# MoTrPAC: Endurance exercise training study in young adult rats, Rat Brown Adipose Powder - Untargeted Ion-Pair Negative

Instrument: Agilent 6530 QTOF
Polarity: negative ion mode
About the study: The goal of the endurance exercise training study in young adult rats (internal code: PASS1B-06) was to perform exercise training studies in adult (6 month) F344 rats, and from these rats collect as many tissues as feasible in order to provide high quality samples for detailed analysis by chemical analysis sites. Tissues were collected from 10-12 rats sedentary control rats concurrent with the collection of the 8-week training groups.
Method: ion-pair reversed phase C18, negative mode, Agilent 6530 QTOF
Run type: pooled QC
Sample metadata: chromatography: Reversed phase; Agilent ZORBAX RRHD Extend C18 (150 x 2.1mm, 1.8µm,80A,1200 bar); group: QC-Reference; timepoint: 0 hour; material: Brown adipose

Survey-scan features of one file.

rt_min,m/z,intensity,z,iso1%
2.63,552.885,2.3e3,-,-
2.63,528.909,2.1e3,-,-
2.63,636.877,2.1e3,-,-
2.63,734.925,2.0e3,-,-
2.63,478.884,1.9e3,-,-
2.65,545.015,5.0e3,-,-
2.65,580.985,4.0e3,-,-
2.65,505.001,3.9e3,-,-
2.65,472.864,2.7e3,-,-
2.65,614.983,2.6e3,-,-
2.65,396.876,2.5e3,-,-
2.65,522.974,2.4e3,-,-
2.65,587.004,2.4e3,-,-
2.65,436.948,2.3e3,-,-
2.65,674.932,2.3e3,-,-
2.65,173.014,2.0e3,-,-
2.65,472.965,1.9e3,-,-
2.66,378.904,3.8e3,-,-
2.66,218.007,3.0e3,-,-
2.66,390.860,2.8e3,-,-
2.66,738.956,2.3e3,-,-
2.66,594.934,2.2e3,-,-
2.66,428.933,2.0e3,-,-
2.66,618.921,2.0e3,-,-
2.68,494.937,3.1e3,-,-
2.68,600.950,2.0e3,-,-
2.69,368.924,3.3e3,-,-
2.69,514.956,2.4e3,-,-
2.69,550.954,2.3e3,-,-
2.69,390.964,2.0e3,-,-
2.69,372.890,1.9e3,-,-
2.71,452.922,2.4e3,-,-
2.73,338.998,2.4e3,-,-
2.73,432.952,2.3e3,-,-
2.73,174.993,2.0e3,-,-
2.78,580.936,2.0e3,-,-
2.78,256.996,1.9e3,-,-
2.86,352.947,2.4e3,-,-
2.89,210.923,2.3e3,-,-
2.96,514.955,1.9e3,-,-
2.98,305.023,7.4e3,-,-
2.98,327.005,3.3e3,-,-
3.01,369.053,3.6e3,-,-
3.01,211.064,3.1e3,-,-
3.01,307.019,2.6e3,-,-
3.01,469.027,1.9e3,-,-
3.03,287.050,4.5e3,-,-
3.03,409.008,3.2e3,-,-
3.04,502.965,2.2e3,-,-
3.08,234.866,2.9e3,-,-
3.14,276.942,2.4e3,-,-
3.16,452.915,2.6e3,-,-
3.16,358.948,2.4e3,-,-
3.18,576.939,3.3e3,-,-
3.18,217.854,3.1e3,-,-
3.19,574.953,3.2e3,1,42
3.19,376.919,1.9e3,-,-
3.21,314.873,2.5e3,-,-
3.21,616.921,2.1e3,-,-
3.21,296.096,2.0e3,-,-
3.24,422.997,5.9e3,-,-
3.24,334.977,3.6e3,-,-
3.24,370.921,2.9e3,-,-
3.24,611.921,1.9e3,-,-
3.26,429.949,3.9e3,-,-
3.26,562.987,2.3e3,-,-
3.28,574.948,4.0e3,-,-
3.28,532.920,2.5e3,-,-
3.29,394.962,3.2e3,-,-
3.29,358.963,2.0e3,-,-
3.31,692.913,2.3e3,1,69
3.33,572.840,2.2e3,-,-
3.34,558.959,2.6e3,-,-
3.34,554.876,2.2e3,-,-
3.34,583.849,2.0e3,-,-
3.36,531.917,2.3e3,-,-
3.36,656.954,2.0e3,-,-
3.38,367.917,2.7e3,-,-
3.38,491.964,2.0e3,-,-
3.39,340.994,6.0e3,-,-
3.39,399.984,2.0e3,-,-
3.41,611.920,1.9e3,-,-
3.43,102.976,2.1e3,-,-
3.43,540.971,1.9e3,-,-
3.48,436.951,2.6e3,-,-
3.48,552.883,2.3e3,-,-
3.48,522.971,2.2e3,-,-
3.49,410.939,3.9e3,-,-
3.49,496.928,1.9e3,-,-
3.51,202.987,3.0e3,-,-
3.51,616.930,2.3e3,-,-
3.51,532.925,2.1e3,-,-
3.51,270.942,2.0e3,-,-
3.53,118.926,3.1e3,-,-
3.53,358.963,2.1e3,-,-
3.54,232.870,6.0e3,-,-
3.54,536.920,2.7e3,-,-
3.54,289.882,2.1e3,-,-
3.54,610.911,2.0e3,-,-
3.54,449.913,2.0e3,-,-
